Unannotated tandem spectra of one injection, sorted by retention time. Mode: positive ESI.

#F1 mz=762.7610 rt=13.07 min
675.0514;127
680.0125;60
693.6976;128
697.2056;132
723.1897;128
732.6122;127
746.3007;128
746.8605;134
747.0522;99
748.4167;111
756.7779;96
758.1282;108
760.7292;146
761.2070;129
762.7620;10000

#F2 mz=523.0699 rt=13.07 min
117.0910;256
133.0850;306
177.1056;177
190.1144;116
199.1229;129
221.1394;589
223.1520;104
265.1660;534
279.8364;323
287.1782;296
288.1847;210
309.1934;133
315.8272;217
323.8561;385
368.2301;101
415.2501;86
441.2590;158
455.9538;295
479.3002;162
483.2788;194
485.2986;132
486.3059;133
513.1881;149
518.0217;118
519.7065;341
523.0692;10000

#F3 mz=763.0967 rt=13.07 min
420.2293;112
752.6577;147
760.3997;71
760.5436;146
760.6242;113
763.0970;10000

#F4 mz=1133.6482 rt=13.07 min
544.3466;89
992.6816;152
1131.8867;170
1133.6490;10000

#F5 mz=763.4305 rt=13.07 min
614.8237;162
715.5488;161
735.5317;137
748.0681;94
757.2413;168
759.8197;184
763.4309;10000

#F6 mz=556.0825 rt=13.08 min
73.0636;155
89.0586;381
131.0700;182
133.0858;450
155.0988;89
175.0981;71
177.1118;138
221.1364;94
243.1511;129
265.1657;376
287.1745;76
320.1750;106
323.8606;149
331.1865;110
377.3444;155
397.7437;119
419.2638;95
426.9329;139
441.2631;125
499.9664;100
507.3047;166
529.3226;113
529.9874;86
544.7986;106
545.0604;73
551.3187;173
552.3098;90
553.7349;78
556.0836;10000

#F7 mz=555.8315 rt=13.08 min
73.0652;146
89.0589;258
131.0707;146
133.0851;293
175.0995;93
177.1118;284
190.1195;120
199.1217;139
243.1525;156
265.1635;121
266.1660;143
279.8392;205
309.1893;405
345.8641;132
353.2128;467
372.2279;93
397.7383;209
443.7247;111
456.2700;92
476.0714;140
485.8080;94
499.9710;110
529.3143;134
534.3090;98
551.0570;273
555.8305;10000

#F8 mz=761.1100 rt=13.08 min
67.0157;62
460.2796;149
546.2700;58
561.5219;174
626.3920;172
649.8814;171
683.1144;163
689.3480;68
702.5177;59
719.4283;90
722.2754;90
738.5216;85
740.4773;76
741.4161;129
741.7094;172
745.3916;125
752.2365;178
755.7430;125
756.3323;176
757.5000;177
758.0608;173
758.5322;181
759.0735;177
759.1578;65
761.1087;10000

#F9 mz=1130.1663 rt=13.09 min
874.8639;218
1044.8931;73
1099.9840;57
1105.6862;221
1121.3522;80
1121.6421;117
1125.9333;185
1128.4958;219
1130.1685;10000

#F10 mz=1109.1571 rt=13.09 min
89.0568;90
91.0757;167
693.4554;110
1060.8937;90
1100.1399;102
1101.0326;284
1101.1753;184
1103.0262;126
1105.5243;282
1105.7762;291
1105.8329;426
1107.3749;298
1109.1549;10000

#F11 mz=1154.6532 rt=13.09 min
901.5107;58
1081.6359;53
1131.1733;163
1135.7350;166
1148.6343;132
1150.3264;125
1152.0858;162
1152.8096;160
1154.6547;10000

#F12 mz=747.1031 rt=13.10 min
179.1067;81
210.1368;194
503.3152;107
507.2740;117
606.3416;161
616.5863;172
721.5699;234
726.3643;254
733.2126;252
736.0895;254
736.7185;248
742.7783;167
744.5043;279
744.6084;81
745.5663;90
747.1047;10000

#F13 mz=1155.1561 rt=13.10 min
1073.7998;114
1074.5350;110
1089.0988;51
1099.9407;110
1149.1494;109
1150.6145;114
1153.5425;91
1155.1566;10000

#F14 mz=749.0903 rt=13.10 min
67.0167;180
79.0538;157
89.0596;146
161.1177;142
540.2993;174
694.8124;370
707.8582;313
710.8171;213
728.0910;394
730.9402;256
732.5792;229
740.2588;182
743.1611;381
743.2352;373
744.0502;408
746.1710;415
747.0585;375
747.1289;241
747.5626;167
749.0905;10000

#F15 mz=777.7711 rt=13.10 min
187.0956;56
604.2254;123
605.8350;79
674.1002;89
734.4252;162
738.4501;157
743.8311;159
749.3444;147
753.6899;74
762.7432;63
763.0809;98
766.9579;159
769.5012;161
771.7226;68
772.5738;156
772.7447;162
774.4418;161
774.6006;163
777.7702;10000

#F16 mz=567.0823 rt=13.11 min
89.0569;211
124.0784;328
133.0852;236
177.0860;100
177.1102;343
178.1133;111
189.1090;125
199.1283;322
212.1296;132
221.1395;132
265.1644;279
279.8370;144
287.1483;170
309.1942;335
324.8459;113
367.8859;218
415.2570;116
455.9432;105
463.2672;119
477.9474;211
500.9786;176
543.6405;95
555.7977;148
561.5591;165
567.0876;10000

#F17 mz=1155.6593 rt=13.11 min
83.9407;102
636.4286;67
962.8361;139
1152.8005;164
1153.9436;164
1155.6600;10000

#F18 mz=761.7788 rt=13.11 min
133.0608;91
133.0823;163
177.1084;89
232.1280;175
525.2851;79
532.0925;100
551.2996;187
602.0333;217
641.7122;252
670.3541;201
684.3615;85
715.7396;222
718.4204;257
733.9969;163
738.0661;252
741.0791;193
748.4017;94
751.1658;482
751.2713;83
751.9278;243
752.2020;256
755.4352;219
755.7667;80
757.6964;249
759.0445;173
759.4042;271
761.7786;10000

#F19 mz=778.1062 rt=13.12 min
67.0175;100
586.0192;85
724.8461;133
739.5959;203
762.8034;116
763.0831;92
763.2525;200
763.4160;107
764.1424;211
768.0690;198
772.6310;98
773.7009;206
775.2869;205
776.1672;243
776.3137;217
778.1073;10000

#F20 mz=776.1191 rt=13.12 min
110.1503;97
117.0898;104
159.0805;63
265.1658;108
279.8139;161
463.3643;65
584.3307;180
722.7474;53
726.8021;57
728.7076;198
747.4097;71
748.0785;164
749.9266;139
750.2502;92
755.7989;75
756.0873;229
758.7630;228
769.4149;113
770.4434;215
770.4760;127
770.7744;125
772.8506;234
773.2770;231
774.2249;229
774.3114;67
774.4865;257
776.1183;10000

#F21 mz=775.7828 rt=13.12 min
51.0208;61
52.9092;55
67.0125;60
89.0593;121
159.0811;89
583.9916;87
712.7161;174
741.3046;178
744.6054;177
765.1179;179
765.4022;180
767.7640;179
770.1209;76
770.4403;87
771.4240;174
772.3091;179
773.1072;56
773.5024;179
774.1440;348
774.2437;51
775.7845;10000

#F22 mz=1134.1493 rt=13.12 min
615.8145;166
662.7744;93
945.7830;158
984.0364;103
1029.9622;82
1131.5464;269
1134.1481;10000

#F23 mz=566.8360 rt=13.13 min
133.0858;291
146.0912;430
195.1209;144
199.1212;87
232.1321;288
243.1528;118
265.1636;369
279.8355;199
287.1741;177
309.1880;145
369.1819;167
381.2059;246
412.2487;113
419.7539;86
456.2771;181
498.2903;219
500.3463;128
504.3044;108
533.6572;145
540.2968;182
550.5458;141
555.3079;137
555.3422;213
560.3313;124
562.0596;143
566.8347;10000

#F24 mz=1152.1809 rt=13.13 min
77.8921;127
81.0340;223
964.8571;86
1087.9879;243
1118.9423;64
1132.2939;71
1135.9241;279
1146.5439;68
1148.8987;307
1149.0046;53
1149.1071;155
1150.4105;128
1152.1788;10000

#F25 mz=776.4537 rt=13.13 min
87.0435;95
89.0581;280
230.1224;123
254.1414;142
419.2546;189
468.6753;107
545.3075;231
568.2829;105
617.3518;115
633.1043;169
645.2521;132
692.3920;166
702.7228;245
719.0101;148
721.0904;247
727.2487;246
733.4372;233
737.9648;171
738.9849;242
746.7515;127
768.1801;250
770.4415;282
772.1219;250
772.2289;269
773.7822;249
774.6170;277
774.9036;240
776.4544;10000

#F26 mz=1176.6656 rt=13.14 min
727.9494;90
916.7576;193
1064.9454;153
1066.9625;100
1070.3030;56
1092.6096;199
1158.0637;97
1166.3934;93
1169.0352;92
1170.5477;150
1172.6862;84
1174.1572;193
1174.9117;198
1176.6693;10000

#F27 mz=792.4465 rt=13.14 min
664.7935;71
695.8979;55
706.1529;56
708.9053;62
740.9216;54
743.4958;96
765.4712;144
767.3807;65
785.2589;172
785.5566;161
787.3714;69
789.4177;80
789.8211;62
790.3029;100
790.7061;167
790.8301;178
792.4450;10000

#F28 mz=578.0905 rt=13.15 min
59.0482;98
89.0604;146
133.0864;115
155.0959;97
177.1153;110
221.1375;284
243.1476;157
265.1648;260
266.1671;117
287.1753;151
322.6956;100
353.2172;247
397.7439;89
398.2461;130
443.2816;85
456.2791;213
528.3159;149
544.6647;217
561.7097;265
566.3589;118
572.5521;92
574.3774;108
578.0886;10000

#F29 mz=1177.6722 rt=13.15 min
1018.7544;99
1113.0220;272
1129.7598;217
1162.4312;242
1167.5343;193
1167.9996;272
1177.6722;10000

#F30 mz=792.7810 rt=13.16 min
512.3803;124
616.2686;127
658.1646;220
678.0349;145
717.6930;156
769.0271;124
777.4295;96
778.4047;222
781.4264;214
782.1901;219
783.8200;105
783.9043;223
786.7604;84
788.2101;225
788.5972;223
788.6624;146
789.4449;228
789.4721;112
790.6123;240
790.9004;239
792.7802;10000

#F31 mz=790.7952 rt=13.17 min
121.0648;86
125.0918;141
144.0728;66
276.1512;73
343.2314;69
690.7175;218
717.1044;155
730.4119;121
748.1949;59
758.8308;100
761.0907;126
763.5988;116
771.0548;62
777.3431;127
782.5845;100
782.7179;68
784.0723;251
785.9240;69
787.2078;159
788.1902;134
789.0434;182
790.7935;10000

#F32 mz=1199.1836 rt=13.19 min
349.9297;156
733.6445;215
763.3766;129
901.6684;177
979.1488;201
1187.8800;91
1190.6647;132
1196.8248;108
1199.1826;10000

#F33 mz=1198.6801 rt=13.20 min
994.2031;92
1036.3901;221
1192.9425;138
1194.1692;60
1196.7322;179
1196.8466;236
1197.0736;253
1198.6837;10000

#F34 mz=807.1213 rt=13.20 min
111.0815;84
143.0798;81
267.1714;51
525.4135;56
559.3217;59
692.4965;55
799.5660;176
800.7793;152
801.9135;173
802.1916;181
802.8120;185
803.3833;182
803.6644;55
804.3386;172
804.7902;186
804.8541;74
805.1082;170
805.2894;199
805.3688;80
805.5817;171
807.1202;10000

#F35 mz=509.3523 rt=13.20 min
122.1016;332
266.1714;7778
422.2399;285
462.8469;264
509.3503;10000

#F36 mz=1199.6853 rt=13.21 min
609.8242;74
731.4058;95
896.7317;361
921.4307;86
1025.0352;69
1165.8168;80
1187.2052;259
1195.9329;78
1196.2280;210
1197.3059;350
1197.4359;174
1197.4969;202
1197.5686;407
1198.1211;363
1199.6844;10000

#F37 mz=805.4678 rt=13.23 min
166.0817;184
470.7873;370
730.7829;121
742.8181;149
767.8338;369
771.4341;168
771.7140;252
773.4673;311
776.0021;123
786.0303;306
790.0817;206
795.3722;151
795.9072;190
799.3495;212
799.4557;162
799.5103;436
799.5795;117
800.8592;382
801.7175;377
802.4401;375
802.6090;387
803.9141;370
805.4669;10000

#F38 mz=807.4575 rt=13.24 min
87.0390;70
418.2661;77
570.3405;99
674.8334;142
674.9498;246
755.9841;281
756.0762;66
759.0548;278
782.8779;168
784.2155;126
784.9701;222
788.3881;96
789.0535;70
791.6729;172
793.9399;274
794.8909;261
797.0566;285
797.7247;174
799.3248;68
802.3271;61
802.4271;273
802.5457;74
802.6944;551
803.4324;278
805.6597;273
805.8605;63
807.4554;10000

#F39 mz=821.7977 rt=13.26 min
83.0489;87
177.1112;141
499.0793;170
572.7554;150
627.7989;71
693.2460;80
714.8233;255
739.3092;300
759.5393;296
767.8444;300
767.9808;66
772.7388;188
776.1359;111
777.0577;276
789.2184;262
795.4601;192
795.6401;317
802.5329;294
806.8827;273
807.1392;180
807.4543;153
810.5740;235
811.1345;253
811.8573;306
813.0027;299
813.5934;310
816.5152;238
817.0792;305
818.3728;294
818.7958;71
818.9946;256
819.7664;298
820.1513;547
821.7968;10000

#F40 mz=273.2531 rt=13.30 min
163.0337;345
175.7939;91
228.1950;4172
273.2516;10000

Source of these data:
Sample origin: Mus musculus
Acquired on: 6545 Q-TOF LC/MS
Preparation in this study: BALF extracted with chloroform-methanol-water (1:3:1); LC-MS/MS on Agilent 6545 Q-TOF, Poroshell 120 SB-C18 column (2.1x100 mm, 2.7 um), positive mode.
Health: ARDS model
Extract: chloroform-methanol-water (1:3:1)
Treatment: LPS-induced ARDS, no EV
Material: bronchoalveolar lavage fluid
Latitude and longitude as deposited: 40.00 N, 83.02 W
Dataset: Metadata upload MSV000089900 -GNPS - Untargeted metabolomics of mice BALF (treatment of ARDS with engineered EVs) (POSITIVE mode)
Repository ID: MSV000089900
